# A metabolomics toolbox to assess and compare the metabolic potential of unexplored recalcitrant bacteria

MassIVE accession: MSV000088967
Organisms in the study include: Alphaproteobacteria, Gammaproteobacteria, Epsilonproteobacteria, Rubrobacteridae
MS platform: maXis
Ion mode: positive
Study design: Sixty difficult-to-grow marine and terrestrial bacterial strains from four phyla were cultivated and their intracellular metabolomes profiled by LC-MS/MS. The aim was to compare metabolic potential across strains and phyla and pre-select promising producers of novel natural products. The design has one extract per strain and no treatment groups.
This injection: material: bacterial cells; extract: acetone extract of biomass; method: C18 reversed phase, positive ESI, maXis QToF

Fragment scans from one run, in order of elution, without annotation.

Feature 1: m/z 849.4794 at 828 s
>50%	849.480

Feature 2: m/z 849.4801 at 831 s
>50%	849.480

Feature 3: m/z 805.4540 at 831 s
>50%	805.453

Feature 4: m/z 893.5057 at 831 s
>50%	893.507

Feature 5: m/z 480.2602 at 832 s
>50%	480.260
10-50%	199.132
<10%	215.127

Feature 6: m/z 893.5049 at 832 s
>50%	893.505

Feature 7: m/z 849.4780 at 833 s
>50%	849.479

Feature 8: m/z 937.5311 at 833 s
>50%	937.532

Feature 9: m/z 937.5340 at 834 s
>50%	937.533

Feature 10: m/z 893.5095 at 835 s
>50%	893.508

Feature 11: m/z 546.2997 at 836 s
>50%	546.301
10-50%	199.133
<10%	215.128

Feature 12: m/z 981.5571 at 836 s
>50%	981.558

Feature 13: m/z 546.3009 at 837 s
>50%	546.301
10-50%	199.133
<10%	200.136 / 215.128

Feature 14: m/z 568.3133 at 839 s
>50%	568.314
10-50%	199.133
<10%	89.060 / 200.137 / 215.127

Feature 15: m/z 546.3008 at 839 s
>50%	546.300
10-50%	199.133 / 215.128
<10%	109.101 / 200.136

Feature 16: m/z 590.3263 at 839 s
>50%	590.326
10-50%	199.133
<10%	215.128

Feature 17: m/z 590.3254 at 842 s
>50%	590.327
10-50%	199.133 / 215.128
<10%	89.059 / 200.136

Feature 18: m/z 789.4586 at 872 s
>50%	789.458

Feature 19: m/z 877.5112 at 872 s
>50%	877.511

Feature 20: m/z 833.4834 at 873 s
>50%	833.485

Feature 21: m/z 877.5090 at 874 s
>50%	877.511

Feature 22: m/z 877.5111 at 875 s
>50%	877.511

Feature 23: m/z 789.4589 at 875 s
>50%	789.458

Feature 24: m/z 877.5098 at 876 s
>50%	877.512

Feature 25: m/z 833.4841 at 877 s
>50%	833.485

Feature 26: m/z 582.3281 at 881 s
>50%	582.329
10-50%	199.133
<10%	200.136

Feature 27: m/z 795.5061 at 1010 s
>50%	795.506
10-50%	195.002 / 793.578
<10%	603.532 / 793.494

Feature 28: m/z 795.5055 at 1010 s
>50%	795.505
10-50%	195.003 / 793.578
<10%	198.975 / 793.495

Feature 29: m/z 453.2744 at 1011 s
>50%	453.274
<10%	89.059 / 227.200 / 228.204 / 451.301

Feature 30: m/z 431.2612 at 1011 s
>50%	431.261
10-50%	227.201
<10%	89.060 / 226.952 / 429.318

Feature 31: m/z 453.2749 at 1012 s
>50%	453.274
10-50%	227.201
<10%	451.303

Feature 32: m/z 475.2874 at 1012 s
>50%	475.287
<10%	227.201

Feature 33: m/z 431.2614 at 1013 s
>50%	431.261
10-50%	227.200
<10%	226.950

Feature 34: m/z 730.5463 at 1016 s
>50%	184.073
10-50%	86.096 / 125.000
<10%	87.099 / 98.985 / 185.077 / 730.536

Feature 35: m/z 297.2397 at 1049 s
>50%	297.240
10-50%	74.096
<10%	90.976

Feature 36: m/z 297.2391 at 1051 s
>50%	297.239
<10%	72.080 / 74.096

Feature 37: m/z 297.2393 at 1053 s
>50%	297.240
10-50%	74.096

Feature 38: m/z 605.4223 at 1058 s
>50%	605.422
10-50%	603.532
<10%	95.086 / 265.252

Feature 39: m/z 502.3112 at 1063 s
>50%	502.310
<10%	239.106

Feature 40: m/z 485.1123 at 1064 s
>50%	485.112

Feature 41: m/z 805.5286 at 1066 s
>50%	805.527
<10%	184.073

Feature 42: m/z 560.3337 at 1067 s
>50%	560.334
<10%	215.128 / 227.201 / 524.325

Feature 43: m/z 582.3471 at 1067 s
>50%	582.347
<10%	227.201

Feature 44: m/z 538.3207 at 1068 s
>50%	538.321
<10%	215.127 / 227.200

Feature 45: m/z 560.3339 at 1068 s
>50%	560.334
<10%	215.127 / 227.201

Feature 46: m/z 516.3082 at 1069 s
>50%	516.307
<10%	227.200

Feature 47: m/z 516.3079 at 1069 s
>50%	516.308
<10%	227.201

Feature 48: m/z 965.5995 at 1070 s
>50%	965.599

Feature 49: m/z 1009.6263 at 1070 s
>50%	1009.626

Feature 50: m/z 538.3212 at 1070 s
>50%	538.321

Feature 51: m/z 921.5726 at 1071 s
>50%	921.573

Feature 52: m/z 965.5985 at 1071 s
>50%	965.599

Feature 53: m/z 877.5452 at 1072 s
>50%	877.547

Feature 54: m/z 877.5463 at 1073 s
>50%	877.547

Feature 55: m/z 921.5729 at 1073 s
>50%	921.572

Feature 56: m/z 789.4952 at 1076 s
>50%	789.495
<10%	788.515

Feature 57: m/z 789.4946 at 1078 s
>50%	789.495
<10%	788.515

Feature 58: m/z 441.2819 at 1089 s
>50%	170.055 / 283.151
10-50%	183.063

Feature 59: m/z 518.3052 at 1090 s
>50%	439.239 / 447.237
10-50%	197.078 / 331.172 / 389.195 / 439.741 / 440.240 / 447.738 / 448.238 / 463.250 / 507.277
<10%	271.150 / 317.156 / 435.218

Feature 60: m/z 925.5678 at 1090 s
>50%	767.437 / 783.432
10-50%	214.118 / 243.119 / 271.151 / 331.171 / 375.199 / 419.225 / 463.252 / 595.329 / 667.348 / 768.441 / 784.436 / 925.565

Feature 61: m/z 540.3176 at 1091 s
>50%	461.253 / 469.251
10-50%	331.172 / 411.209 / 461.753 / 462.255 / 469.751 / 470.254 / 507.276 / 517.315
<10%	375.195 / 447.255 / 463.251 / 523.271

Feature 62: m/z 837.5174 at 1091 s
>50%	679.386 / 695.381
10-50%	200.102 / 214.118 / 243.120 / 274.139 / 287.147 / 331.172 / 375.199 / 507.276 / 579.297 / 680.390 / 696.385 / 837.514

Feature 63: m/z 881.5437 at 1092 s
>50%	723.412 / 739.407
10-50%	214.117 / 243.120 / 271.151 / 287.146 / 331.173 / 375.199 / 419.224 / 551.303 / 623.323 / 724.416 / 740.409 / 881.542

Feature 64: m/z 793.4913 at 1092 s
>50%	635.360 / 651.355
10-50%	195.003 / 200.102 / 214.117 / 230.112 / 243.120 / 287.147 / 375.198 / 463.250 / 535.272 / 636.363 / 652.358 / 793.492

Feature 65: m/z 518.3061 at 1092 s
>50%	439.240 / 447.238
10-50%	197.078 / 331.172 / 389.196 / 419.224 / 439.741 / 440.243 / 447.739 / 463.250 / 495.303 / 507.276
<10%	317.158 / 479.245

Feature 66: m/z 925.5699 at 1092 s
>50%	767.438 / 783.433
10-50%	257.136 / 271.151 / 287.147 / 331.172 / 375.198 / 419.224 / 463.251 / 595.329 / 667.350 / 768.440 / 784.436 / 925.566

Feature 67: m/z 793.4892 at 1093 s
>50%	635.360 / 651.354
10-50%	195.003 / 199.094 / 200.101 / 243.120 / 287.146 / 329.156 / 331.172 / 463.249 / 535.271 / 636.363 / 652.358 / 793.491

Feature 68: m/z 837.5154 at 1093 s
>50%	679.385 / 695.380
10-50%	199.094 / 200.101 / 243.120 / 271.151 / 287.146 / 331.173 / 375.198 / 507.276 / 579.297 / 680.389 / 696.385 / 837.514

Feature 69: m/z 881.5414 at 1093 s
>50%	723.411 / 739.406
10-50%	200.101 / 214.117 / 243.121 / 271.150 / 287.146 / 331.172 / 375.198 / 419.225 / 551.302 / 623.322 / 724.415 / 740.411

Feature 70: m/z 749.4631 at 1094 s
>50%	591.332 / 607.329
10-50%	200.102 / 230.112 / 243.120 / 274.139 / 285.131 / 287.146 / 329.156 / 331.173 / 491.245 / 577.517 / 592.337 / 608.332

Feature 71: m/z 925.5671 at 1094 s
>50%	767.437 / 783.431
10-50%	200.101 / 214.117 / 243.120 / 271.150 / 287.146 / 331.172 / 375.197 / 419.224 / 667.349 / 768.440 / 784.435 / 925.566

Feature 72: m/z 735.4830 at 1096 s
>50%	735.484

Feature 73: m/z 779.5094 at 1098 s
>50%	779.509
<10%	551.300

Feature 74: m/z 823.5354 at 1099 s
>50%	823.535
<10%	595.329

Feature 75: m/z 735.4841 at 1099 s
>50%	735.484
<10%	735.391

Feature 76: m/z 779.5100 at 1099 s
>50%	779.510

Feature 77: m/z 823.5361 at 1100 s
>50%	823.536
<10%	595.326 / 821.518

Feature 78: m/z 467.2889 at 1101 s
>50%	467.289
<10%	89.060 / 133.085 / 255.231

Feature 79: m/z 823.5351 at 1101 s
>50%	823.535
<10%	227.199

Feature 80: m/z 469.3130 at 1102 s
>50%	469.312
10-50%	467.289 / 467.791

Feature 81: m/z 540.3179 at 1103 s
>50%	461.252 / 469.250
10-50%	411.208 / 461.754 / 462.255 / 469.751 / 470.253 / 507.276
<10%	241.105 / 287.147 / 331.171 / 375.197 / 463.251 / 523.270

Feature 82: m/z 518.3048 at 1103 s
>50%	439.239 / 447.236
10-50%	197.078 / 331.172 / 389.196 / 417.225 / 439.741 / 440.242 / 447.739 / 448.240 / 463.250 / 495.302 / 507.275
<10%	424.236

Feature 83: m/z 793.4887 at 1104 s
>50%	635.359 / 651.354
10-50%	195.003 / 243.120 / 287.146 / 636.362 / 652.357
<10%	199.093 / 200.102 / 214.117 / 331.172 / 463.250 / 535.271 / 793.490

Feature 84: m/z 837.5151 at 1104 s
>50%	679.385 / 695.380
10-50%	287.147 / 331.172 / 680.389 / 696.383
<10%	199.094 / 200.101 / 214.117 / 271.151 / 507.275 / 579.296 / 681.392 / 697.387

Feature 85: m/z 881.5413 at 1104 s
>50%	723.411 / 739.406
10-50%	331.172 / 375.197 / 724.415 / 740.410
<10%	199.093 / 243.120 / 271.151 / 287.146 / 551.302 / 623.323 / 725.417 / 741.412

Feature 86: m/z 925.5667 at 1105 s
>50%	767.438 / 783.433
10-50%	271.151 / 287.146 / 768.442 / 784.436 / 785.438
<10%	199.094 / 243.120 / 331.172 / 375.198 / 595.328 / 667.349 / 769.444

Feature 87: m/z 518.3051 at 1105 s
>50%	439.240 / 447.238
10-50%	197.079 / 331.173 / 389.196 / 439.741 / 440.243 / 447.739 / 448.240 / 463.251 / 479.244 / 507.277
<10%	309.160 / 419.225

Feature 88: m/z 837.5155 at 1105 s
>50%	679.386 / 695.380
10-50%	287.146 / 331.172 / 680.389 / 696.384
<10%	199.094 / 200.101 / 214.118 / 243.120 / 271.151 / 375.198 / 507.277 / 579.295

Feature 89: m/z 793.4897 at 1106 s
>50%	635.360 / 651.355
10-50%	195.002 / 287.146 / 331.172 / 636.364 / 652.358
<10%	199.094 / 200.101 / 214.117 / 243.120 / 375.198 / 653.361 / 793.491

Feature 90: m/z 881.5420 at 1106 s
>50%	723.412 / 739.407
10-50%	214.118 / 243.120 / 271.151 / 287.146 / 375.198 / 724.415 / 740.411
<10%	331.172 / 623.324 / 725.418 / 741.412 / 881.542

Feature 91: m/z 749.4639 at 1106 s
>50%	591.334 / 607.330
10-50%	243.120 / 287.146 / 592.338 / 608.333
<10%	199.094 / 200.102 / 214.117 / 230.112 / 285.131 / 331.173 / 419.223 / 491.245
